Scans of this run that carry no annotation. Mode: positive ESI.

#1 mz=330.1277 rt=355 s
271.092 4
264.905 4
263.906 15
263.004 7
260.921 3
255.143 3
231.115 3
231.077 5
230.083 13
229.080 100
227.067 5
221.030 3
219.076 4
197.103 6
196.100 21
195.093 84
131.002 4
81.070 3

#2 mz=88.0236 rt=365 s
86.062 25
82.979 20
78.997 10
77.976 13
73.939 11
72.938 26
71.064 26
70.942 11
70.065 100
67.974 17
66.939 10
65.966 16
62.982 19
60.987 13
56.964 33
55.934 18

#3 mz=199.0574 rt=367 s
176.981 72
174.972 26
158.970 35
156.964 15
135.946 31
130.017 15
125.961 14
125.003 20
124.967 25
117.936 17
116.975 22
114.972 100
110.009 17
106.992 53
100.025 16
84.959 23
82.014 27
55.934 30

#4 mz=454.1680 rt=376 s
436.159 9
396.138 9
394.147 100
321.150 46
319.133 39
295.095 16
293.100 75
283.098 11
282.095 43
261.127 98
259.112 19
244.121 26
211.058 30
183.114 13
149.074 14
145.087 28
134.028 19
130.031 17

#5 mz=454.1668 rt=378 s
394.147 97
341.240 19
321.149 76
319.133 61
303.137 16
295.094 19
293.099 100
283.100 18
282.096 55
261.128 94
259.110 18
244.120 39
243.117 18
211.058 44
159.058 15
149.075 38
145.085 16
134.027 43

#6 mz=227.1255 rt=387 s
227.126 6
212.091 10
211.087 100
209.072 21
194.080 6
193.077 85
192.069 4
183.090 11
182.084 32
181.076 20
163.940 6
145.931 5
135.947 4
119.952 4
118.943 6
114.973 7
114.091 6
84.959 4

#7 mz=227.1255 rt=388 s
227.126 5
213.067 2
212.091 10
211.087 100
209.072 8
194.080 12
193.077 88
192.068 5
183.092 8
182.084 29
181.077 9
163.941 3
153.059 3
124.968 3
119.951 2
118.943 3
114.972 3

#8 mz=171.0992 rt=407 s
169.077 21
150.014 41
132.004 31
126.998 9
122.020 65
118.984 17
116.989 6
108.987 30
106.993 7
104.009 51
99.003 13
90.977 9
88.953 23
88.014 100
86.993 6
84.960 75
80.992 18
78.997 26

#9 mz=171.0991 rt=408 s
169.076 22
150.015 37
132.004 34
126.998 16
122.019 64
118.983 16
108.988 34
104.009 58
99.003 22
91.053 7
90.977 11
88.982 9
88.954 17
88.014 100
84.960 56
80.993 17
78.997 20
56.964 8

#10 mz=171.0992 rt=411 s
171.098 6
150.015 35
132.004 52
130.008 6
122.019 69
118.983 14
108.988 21
106.993 8
104.009 69
99.003 15
97.007 10
90.977 11
88.982 9
88.014 100
84.960 57
80.992 17
78.997 22
70.981 7

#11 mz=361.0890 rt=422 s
338.910 12
302.890 5
279.218 4
252.983 7
250.971 5
241.067 12
234.978 6
232.959 6
228.070 11
228.050 6
227.056 22
226.054 100
210.058 5
207.072 7
194.081 7
134.028 10
121.028 12
108.049 4

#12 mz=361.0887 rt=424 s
338.914 6
333.251 13
320.898 10
296.973 8
284.880 7
252.985 8
250.970 14
234.976 26
232.962 12
228.071 15
227.057 10
226.054 100
195.094 7
194.081 16
192.983 6
134.027 15
121.029 20
108.048 8

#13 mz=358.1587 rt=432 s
358.160 4
259.109 6
258.114 19
257.111 100
255.095 3
226.054 5
225.135 3
224.131 27
223.124 58
208.099 4
195.092 16

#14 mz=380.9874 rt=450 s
380.988 41
336.978 15
334.982 35
321.955 12
319.959 21
313.206 27
305.938 11
303.941 13
299.946 18
297.951 25
297.000 41
295.006 100
279.941 17
278.989 13
276.995 31
261.961 11
251.962 17
249.018 23

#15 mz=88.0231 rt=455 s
82.980 28
81.937 19
78.984 8
72.998 11
72.937 22
70.943 12
70.065 100
68.983 12
68.048 10
56.965 26
55.980 10

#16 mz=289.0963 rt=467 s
287.141 14
269.092 18
263.906 55
255.114 32
252.066 12
251.082 13
239.082 14
237.104 19
229.018 16
227.078 12
221.106 12
211.085 11
195.094 46
182.083 14
149.012 33
131.001 100
112.991 12
98.976 22

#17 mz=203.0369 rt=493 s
203.038 100
195.091 1
194.084 4
193.077 3
192.069 1
185.071 1
182.083 1
181.075 1
180.069 3
179.061 2
168.068 2
167.061 3

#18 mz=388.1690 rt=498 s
288.124 5
287.122 21
254.138 18
253.134 100
236.127 4
235.124 25
225.102 6
211.087 10
193.077 3

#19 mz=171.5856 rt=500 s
150.015 75
148.017 7
132.004 100
130.007 15
126.998 9
122.020 74
118.984 7
108.987 10
106.993 6
104.009 70
99.004 20
97.008 7
88.982 7
88.952 15
88.014 68
84.959 56
80.992 17
78.997 13

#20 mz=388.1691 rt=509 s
288.125 5
287.122 19
255.143 3
254.138 18
253.134 100
236.127 3
235.124 28
225.103 7
211.087 9

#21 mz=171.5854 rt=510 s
169.075 7
151.017 6
150.015 76
133.007 6
132.004 100
126.998 7
122.019 75
118.984 11
108.988 15
104.009 45
99.003 18
90.978 11
88.952 22
88.014 84
84.960 51
80.993 10
78.997 11
56.964 5

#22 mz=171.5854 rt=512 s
150.014 83
132.004 100
130.008 16
126.998 10
122.020 70
118.983 11
108.987 14
104.009 61
99.003 19
97.008 10
88.982 14
88.953 14
88.014 70
86.018 9
84.960 46
80.993 15
78.997 17
56.964 11

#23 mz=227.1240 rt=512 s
225.103 13
211.087 7
210.111 15
210.013 4
209.108 77
208.098 6
199.083 13
198.079 100
197.073 5
196.095 4
195.091 6
183.090 4
181.097 4
180.021 4
163.941 8
119.949 4
114.972 9
84.960 4

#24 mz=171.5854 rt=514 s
150.015 86
138.054 11
132.004 100
131.003 15
130.009 11
122.020 72
118.983 17
108.989 26
104.009 63
102.014 11
99.003 17
89.030 13
88.952 20
88.014 99
84.960 51
80.993 14
78.997 25
56.964 11

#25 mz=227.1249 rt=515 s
225.102 4
210.110 16
209.108 100
207.093 5
199.083 4
198.079 44
197.071 4
195.091 4
194.082 3
181.076 3
163.941 7
145.930 5
129.946 3
119.951 5
118.943 4
117.936 2
114.972 7
84.959 6

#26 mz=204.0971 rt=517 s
195.093 3
192.068 2
183.088 14
182.084 100
181.076 7
84.960 2

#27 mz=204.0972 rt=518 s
183.087 14
182.084 100
181.077 8

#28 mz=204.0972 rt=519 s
183.088 16
182.084 100
181.076 7
171.056 3

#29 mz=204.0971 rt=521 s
193.076 2
183.088 14
182.084 100
181.076 7
179.037 2
171.056 3

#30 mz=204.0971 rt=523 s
195.092 3
184.091 2
183.088 14
182.084 100
181.076 11
179.037 4
171.055 4
143.060 2
84.960 3

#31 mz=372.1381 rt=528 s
372.136 5
271.127 7
245.090 3
244.099 17
243.096 69
243.075 2
242.083 8
241.080 40
238.146 3
237.139 22
210.111 18
209.108 100
195.092 5
183.092 5
182.084 2
102.055 3
86.061 3

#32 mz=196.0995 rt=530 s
196.098 3
183.088 12
182.084 100
181.076 9
174.973 3
128.020 4
110.008 4
106.992 3

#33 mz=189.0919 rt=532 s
183.088 19
182.084 100
181.076 13
170.062 4
149.940 4
135.946 4
128.019 4
119.951 5
118.944 8
114.973 7
97.969 4
95.086 5
89.031 9
88.039 5
88.021 6
87.044 14
86.991 4
84.960 11

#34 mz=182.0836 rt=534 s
182.084 44
176.981 37
159.968 7
158.970 20
152.094 7
150.955 7
140.960 26
138.964 12
133.047 10
118.942 8
113.965 26
98.974 15
97.969 100
96.938 7
95.085 8
84.960 45
56.964 10
56.942 11

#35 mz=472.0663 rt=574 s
339.047 9
337.032 13
322.040 4
321.037 18
306.063 4
305.060 28
287.049 10
261.070 5
223.058 5
223.025 8
222.023 80
219.989 8
204.012 33
138.039 6
137.046 6
136.043 100
134.027 6
88.022 9

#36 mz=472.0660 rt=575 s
339.047 7
337.032 13
322.038 4
321.037 17
306.063 5
305.060 28
287.049 10
261.070 4
223.057 6
223.025 8
222.022 79
219.989 7
204.012 29
138.039 4
137.045 5
136.043 100
134.027 7
88.022 8

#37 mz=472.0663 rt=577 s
339.048 10
337.032 14
321.037 19
306.063 4
305.060 27
287.049 8
261.069 4
224.020 4
223.058 6
223.026 8
222.022 78
219.989 6
205.015 4
204.012 30
137.046 6
136.043 100
134.028 7
88.022 8

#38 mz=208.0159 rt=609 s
208.017 33
183.090 4
182.084 100
182.018 4
181.077 9
180.022 10
164.027 2
148.040 3
146.061 2
120.045 8
118.065 2
84.960 4

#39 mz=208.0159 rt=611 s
208.016 84
183.090 4
182.084 100
182.019 8
181.076 8
181.024 3
180.022 24
164.026 6
148.040 5
146.060 3
120.045 16
118.065 4
84.960 5

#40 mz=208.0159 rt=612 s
208.017 100
195.092 2
183.090 2
182.084 73
182.019 9
181.077 6
181.025 3
180.022 24
166.024 2
164.026 7
148.040 5
146.060 3
130.065 2
128.049 3
120.045 14
118.065 2
94.065 2
84.960 5

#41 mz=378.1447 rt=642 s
349.120 2
331.108 7
242.101 17
241.098 100
224.090 10
223.087 59
213.102 3
212.095 7
196.095 6
195.092 32
194.084 3
193.078 2

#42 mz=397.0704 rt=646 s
327.101 6
312.130 4
311.125 9
309.092 6
254.034 26
237.027 3
236.023 30
230.033 5
218.013 19
212.023 5
210.045 34
193.038 10
192.033 100
188.070 4
175.026 6
174.023 40
162.055 5
120.044 20

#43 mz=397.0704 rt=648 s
327.103 5
311.126 11
309.091 8
255.037 4
254.035 24
236.024 31
230.034 3
218.014 17
212.023 3
211.048 3
210.044 29
193.038 14
192.034 100
175.027 5
174.023 40
162.056 5
120.045 20
118.064 3

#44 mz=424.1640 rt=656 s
424.167 4
382.153 4
289.011 6
264.120 10
263.117 100
254.034 5
246.109 5
245.107 47
237.102 5
236.024 7
229.141 6
220.094 6
219.091 69
201.080 31
193.076 5
175.065 6
157.054 4
120.045 4

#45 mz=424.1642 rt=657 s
424.167 5
382.153 4
289.011 4
264.122 11
263.117 100
254.034 4
245.107 50
237.101 6
236.023 7
229.141 6
220.094 9
219.091 75
202.084 4
201.080 36
193.075 6
192.033 6
175.065 7
157.053 4

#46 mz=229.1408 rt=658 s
229.142 100
227.146 14
227.083 1
226.143 3
216.046 4
195.093 1
192.033 1
186.074 2
185.098 1
185.071 8
184.091 4
183.088 4
182.085 1
167.060 2
163.941 1
144.044 2
114.971 1
97.028 1

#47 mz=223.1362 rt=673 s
211.124 9
185.108 3
184.100 100
183.092 18
182.084 19
181.076 3
166.065 4
139.043 8
120.045 3
77.006 3

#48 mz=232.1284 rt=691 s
232.129 22
225.102 4
224.131 10
223.124 50
222.117 5
210.116 17
209.107 8
208.099 11
202.099 20
201.091 11
195.093 8
193.076 14
182.084 14
181.074 27
180.069 100
179.061 17
99.987 28
58.960 7

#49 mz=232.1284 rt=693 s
232.129 17
224.131 13
223.124 46
211.103 7
210.115 8
209.108 6
202.100 24
201.093 17
195.093 6
193.076 18
188.082 8
182.084 10
181.073 15
180.069 100
179.061 13
99.987 22
84.960 5
58.960 8

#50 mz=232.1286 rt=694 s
232.129 12
224.130 14
223.124 67
211.103 9
210.115 10
209.109 9
207.092 6
202.099 29
201.092 9
194.083 10
193.076 14
181.074 29
180.068 100
179.061 23
152.948 6
99.987 37
84.959 8
76.971 5

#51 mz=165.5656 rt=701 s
154.067 2
132.045 7
125.987 6
119.038 4
109.065 2
105.057 3
104.050 7
102.970 4
92.026 4
91.055 2
84.960 100

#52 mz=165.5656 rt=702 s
154.066 3
132.044 6
125.987 7
120.044 2
109.064 3
105.058 5
104.050 5
102.970 4
92.026 2
84.960 100
81.070 2
56.965 2

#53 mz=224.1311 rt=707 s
209.046 10
208.043 100
190.032 9
179.036 5
178.032 51
121.048 3
120.045 43
89.006 3

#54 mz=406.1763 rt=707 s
341.237 3
333.253 3
306.070 5
270.133 17
269.129 100
267.114 6
252.123 5
251.118 31
240.125 3
227.114 5
226.111 28
225.103 4
223.122 3
209.107 9
208.101 8
201.102 14
195.091 3
172.042 3

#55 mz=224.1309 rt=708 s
209.046 10
208.043 100
190.033 10
179.036 5
178.032 52
121.048 3
120.045 43
89.006 3

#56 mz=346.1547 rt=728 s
184.095 15
183.092 100
165.074 3
164.071 30
147.064 6
146.060 56

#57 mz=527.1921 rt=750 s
391.149 4
390.146 20
372.135 8
362.142 3
361.138 25
360.135 100
354.125 3
347.127 5
343.128 4
342.124 15
335.076 6
325.117 2
324.114 8
225.103 5
213.102 6
212.095 5
211.087 7
173.050 3

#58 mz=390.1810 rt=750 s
254.137 22
253.134 100
251.119 7
226.143 2
225.139 13
224.131 18
196.098 3
195.092 14

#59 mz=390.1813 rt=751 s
254.138 18
253.134 100
251.119 4
235.125 2
226.142 2
225.138 10
224.131 19
223.124 3
196.097 4
195.092 22

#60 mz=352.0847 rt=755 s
218.041 5
217.035 31
216.041 13
215.038 100
180.067 3
179.061 10

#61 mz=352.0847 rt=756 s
218.040 5
217.035 30
216.041 16
215.038 100
180.068 4
179.061 9

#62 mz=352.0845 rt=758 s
223.123 2
218.039 5
217.035 36
216.041 15
215.037 100
180.067 3
179.061 12

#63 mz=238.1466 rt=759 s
238.147 100
224.130 4
223.124 4
217.121 51
216.114 5
213.923 3
209.107 6
202.100 18
196.098 3
195.092 7
194.084 3
188.085 12
183.087 3
182.084 9
181.075 4
169.935 3
120.045 7
84.960 3

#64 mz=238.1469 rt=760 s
238.147 100
224.131 4
223.122 4
217.122 45
216.115 5
213.924 5
210.115 4
209.108 5
202.100 11
196.100 3
195.092 7
194.085 4
188.085 8
183.086 6
182.084 31
181.077 5
169.932 3
120.045 8

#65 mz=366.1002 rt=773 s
352.181 8
339.173 2
307.055 5
253.134 10
232.054 4
231.050 33
230.057 13
229.053 100
209.072 2
194.083 3
193.077 8

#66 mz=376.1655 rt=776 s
240.122 16
239.118 100
222.111 7
221.108 50
182.084 3

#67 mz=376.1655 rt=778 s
240.122 18
239.118 100
222.111 8
221.108 42
182.084 2

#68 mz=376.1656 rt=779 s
240.122 16
239.119 100
222.112 6
221.108 46
211.087 3

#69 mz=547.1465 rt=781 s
306.061 2
305.060 9
287.049 2
261.071 5
244.098 4
243.095 23
243.076 5
242.083 15
241.080 100
222.022 8
210.111 3
209.108 22
204.012 4

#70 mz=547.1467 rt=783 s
305.060 8
287.050 2
261.070 5
244.099 4
243.096 24
243.077 5
242.083 18
241.080 100
222.023 8
210.111 3
209.108 20
204.012 5

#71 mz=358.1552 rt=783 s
307.054 3
223.122 4
222.112 18
221.108 100
220.099 10
219.092 13
206.084 3
197.108 9
181.076 2
146.060 2

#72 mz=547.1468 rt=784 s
305.060 6
287.049 3
261.069 4
244.098 3
243.096 20
243.077 3
242.083 17
241.080 100
222.023 9
210.112 4
209.108 20
204.012 4

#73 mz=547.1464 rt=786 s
547.151 2
305.059 7
261.070 5
245.091 2
244.098 4
243.095 22
243.075 4
242.083 16
241.080 100
222.022 8
210.110 4
209.108 23
204.012 5

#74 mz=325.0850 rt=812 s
323.212 44
306.207 8
305.202 28
293.201 5
292.194 5
280.190 5
279.185 20
278.179 43
277.170 9
263.155 5
222.005 4
219.059 20
190.033 15
178.032 8
162.039 6
161.046 5
160.043 100
146.028 4

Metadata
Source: Pseudomonas protegens
MS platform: maXis
Preparation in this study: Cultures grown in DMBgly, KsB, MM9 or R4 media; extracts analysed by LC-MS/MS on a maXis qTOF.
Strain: Pf5
Medium: DMBgly
Study: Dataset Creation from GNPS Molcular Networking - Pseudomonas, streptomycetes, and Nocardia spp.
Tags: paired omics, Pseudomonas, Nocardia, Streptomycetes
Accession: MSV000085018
